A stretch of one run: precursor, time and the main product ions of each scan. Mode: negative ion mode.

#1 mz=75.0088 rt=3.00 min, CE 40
STRONG [20-100%]:
75.0088
WEAK [0-20%]:
72.9924 / 66.4401 / 40.6211 / 40.5121

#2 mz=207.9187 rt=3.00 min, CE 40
STRONG [20-100%]:
202.0789 / 163.9291 / 61.9884
WEAK [0-20%]:
203.0831 / 201.0148 / 179.9377 / 163.9870 / 162.9829 / 145.9324 / 129.8322 / 119.9965 / 119.9400 / 118.9934 / 117.9366 / 87.9255 / 67.9364

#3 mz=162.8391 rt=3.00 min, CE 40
STRONG [20-100%]:
162.8393 / 118.9927
WEAK [0-20%]:
44.9983

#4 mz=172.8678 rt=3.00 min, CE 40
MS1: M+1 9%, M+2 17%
STRONG [20-100%]:
128.8782
WEAK [0-20%]:
172.8680

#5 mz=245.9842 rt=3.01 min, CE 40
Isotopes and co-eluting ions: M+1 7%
STRONG [20-100%]:
202.0788 / 61.9884
WEAK [0-20%]:
227.0572 / 203.0825

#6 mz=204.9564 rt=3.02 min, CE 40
STRONG [20-100%]:
202.0788 / 158.9512
WEAK [0-20%]:
204.9567 / 203.0835

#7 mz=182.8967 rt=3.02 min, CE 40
STRONG [20-100%]:
112.9856 / 68.9958
WEAK [0-20%]:
132.9919

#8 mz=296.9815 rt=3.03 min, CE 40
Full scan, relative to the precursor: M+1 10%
STRONG [20-100%]:
202.0789 / 112.9856 / 68.9958
WEAK [0-20%]:
227.0584 / 203.0837 / 202.1027 / 54.9821

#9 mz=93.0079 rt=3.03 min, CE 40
STRONG [20-100%]:
47.0024 / 44.9982
WEAK [0-20%]:
71.0562 / 66.0099 / 65.0148

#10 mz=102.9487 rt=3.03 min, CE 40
STRONG [20-100%]:
58.9590 / 56.9433

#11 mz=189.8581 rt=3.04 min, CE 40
STRONG [20-100%]:
189.8586 / 161.8760 / 143.8652
WEAK [0-20%]:
87.9559 / 61.9885

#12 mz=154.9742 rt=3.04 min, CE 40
STRONG [20-100%]:
154.9743 / 110.9844 / 66.9946
WEAK [0-20%]:
44.9983

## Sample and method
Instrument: Thermo Orbitrap Exploris 240
Study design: Gastrolobium bilobum plants were studied to find the biosynthetic pathway leading to fluoroacetate. Plants were grown with or without sodium fluoride or fed 13C-labelled precursors, and different tissues were extracted and analysed by untargeted HILIC LC-MS.
Run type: pooled QC
Sample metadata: treatment factor: No Treatment; tissue factor: Pooled Sample; material: Plant; chromatography: HILIC; Acquity BEH (50 mm length × 2.1 mm i.d. 1.7 µm particle size)
Dataset: Untargeted analysis of Gastrolobium bilobum
